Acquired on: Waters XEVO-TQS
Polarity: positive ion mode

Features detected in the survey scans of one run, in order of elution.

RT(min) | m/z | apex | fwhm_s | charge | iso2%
9.19 | 394.604 | 1.4e6 | 22 | - | -
9.19 | 465.777 | 1.2e6 | 25 | - | -
9.19 | 231.070 | 1.1e6 | 22 | - | -
9.19 | 493.107 | 9.5e5 | 66 | - | -
9.19 | 278.754 | 9.3e5 | 35 | - | -
9.19 | 148.504 | 6.8e5 | 35 | - | -
9.19 | 120.086 | 6.8e5 | 60 | - | -
9.19 | 500.788 | 6.3e5 | 38 | - | -
9.19 | 120.150 | 5.7e5 | 28 | - | -
9.19 | 423.086 | 5.6e5 | 108 | - | -
9.19 | 268.898 | 4.4e5 | 47 | - | -
9.25 | 490.739 | 1.3e6 | 22 | - | -
9.25 | 507.253 | 8.5e5 | 60 | - | -
9.25 | 505.780 | 4.9e5 | 44 | - | -
9.25 | 268.833 | 4.1e5 | 28 | - | -
9.30 | 358.569 | 7.0e5 | 51 | - | -
9.30 | 279.202 | 6.2e5 | 32 | - | -
9.30 | 180.954 | 5.4e5 | 22 | - | -
9.30 | 500.724 | 5.3e5 | 38 | - | -
9.30 | 501.108 | 4.5e5 | 38 | - | -
9.30 | 314.021 | 4.0e5 | 32 | - | -
9.35 | 395.052 | 1.5e6 | 32 | - | -
9.35 | 492.659 | 1.2e6 | 22 | - | -
9.35 | 466.289 | 1.1e6 | 41 | - | -
9.35 | 191.131 | 1.1e6 | 44 | - | -
9.35 | 422.894 | 8.2e5 | 41 | - | -
9.35 | 157.593 | 6.0e5 | 35 | - | -
9.35 | 493.299 | 4.6e5 | 25 | - | -
9.40 | 422.318 | 1.8e6 | 16 | - | -
9.40 | 278.946 | 1.1e6 | 16 | - | -
9.40 | 358.889 | 8.3e5 | 63 | - | -
9.40 | 191.067 | 7.3e5 | 92 | - | -
9.40 | 358.505 | 6.2e5 | 25 | - | -
9.40 | 119.830 | 5.0e5 | 47 | - | -
9.40 | 489.779 | 4.3e5 | 28 | - | -
9.46 | 395.308 | 1.0e6 | 168 | - | -
9.46 | 279.138 | 9.5e5 | 35 | - | -
9.46 | 429.742 | 9.3e5 | 35 | - | -
9.46 | 422.958 | 6.5e5 | 54 | - | -
9.46 | 507.445 | 6.4e5 | 19 | - | -
9.46 | 166.681 | 5.9e5 | 16 | - | -
9.46 | 493.812 | 5.0e5 | 32 | - | -
9.51 | 148.568 | 1.4e6 | 28 | - | -
9.51 | 506.164 | 1.2e6 | 25 | - | -
9.51 | 230.494 | 8.9e5 | 57 | - | -
9.51 | 433.135 | 7.3e5 | 35 | - | -
9.51 | 166.553 | 6.8e5 | 19 | - | -
9.51 | 180.890 | 6.4e5 | 89 | - | -
9.51 | 314.085 | 3.3e5 | 35 | - | -
9.56 | 507.765 | 1.4e6 | 32 | - | -
9.56 | 394.732 | 1.4e6 | 16 | - | -
9.56 | 507.509 | 7.1e5 | 73 | - | -
9.56 | 437.103 | 4.5e5 | 25 | - | -
9.62 | 140.055 | 9.6e5 | 60 | - | -
9.62 | 166.489 | 8.0e5 | 22 | - | -
9.62 | 119.894 | 6.6e5 | 215 | - | -
9.62 | 500.916 | 6.3e5 | 101 | - | -
9.67 | 359.017 | 9.5e5 | 101 | - | -
9.67 | 501.172 | 9.0e5 | 32 | - | -
9.67 | 466.225 | 8.4e5 | 35 | - | -
9.67 | 279.074 | 8.3e5 | 38 | - | -
9.67 | 457.201 | 8.0e5 | 38 | - | -
9.67 | 430.190 | 7.6e5 | 47 | - | -
9.67 | 120.214 | 5.0e5 | 47 | - | -
9.67 | 493.876 | 3.6e5 | 22 | - | -
9.72 | 493.235 | 1.7e6 | 16 | - | -
9.72 | 507.573 | 1.2e6 | 25 | - | -
9.72 | 514.933 | 6.7e5 | 28 | - | -
9.72 | 268.962 | 6.4e5 | 44 | - | -
9.72 | 190.811 | 6.1e5 | 32 | - | -
9.72 | 429.870 | 6.0e5 | 73 | - | -
9.72 | 432.239 | 5.4e5 | 47 | - | -
9.72 | 508.341 | 4.1e5 | 25 | - | -
9.77 | 231.199 | 1.5e6 | 35 | - | -
9.77 | 514.741 | 8.7e5 | 60 | - | -
9.77 | 366.633 | 4.5e5 | 19 | - | -
9.77 | 514.805 | 4.3e5 | 54 | - | -
9.77 | 166.745 | 4.1e5 | 54 | - | -
9.83 | 422.062 | 1.4e6 | 16 | - | -
9.83 | 230.558 | 1.3e6 | 16 | - | -
9.83 | 166.873 | 1.0e6 | 57 | - | -
9.83 | 149.720 | 9.5e5 | 41 | - | -
9.83 | 167.001 | 7.9e5 | 70 | - | -
9.83 | 465.841 | 7.9e5 | 38 | - | -
9.83 | 358.697 | 6.0e5 | 32 | - | -
9.88 | 394.924 | 1.6e6 | 51 | - | -
9.88 | 492.851 | 1.1e6 | 44 | - | -
9.88 | 278.882 | 6.3e5 | 85 | - | -
9.88 | 501.044 | 6.0e5 | 19 | - | -
9.88 | 268.578 | 3.5e5 | 32 | - | -
9.93 | 148.504 | 8.6e5 | 47 | - | -
9.93 | 193.179 | 5.4e5 | 22 | - | -
9.93 | 432.815 | 5.1e5 | 19 | - | -
9.98 | 421.870 | 2.3e6 | 16 | - | -
9.98 | 148.760 | 1.1e6 | 85 | - | -
9.98 | 422.702 | 7.8e5 | 51 | - | -
9.98 | 358.761 | 6.9e5 | 22 | - | -
9.98 | 396.012 | 6.5e5 | 22 | - | -
9.98 | 358.505 | 3.2e5 | 16 | - | -
10.04 | 395.372 | 1.1e6 | 13 | - | -
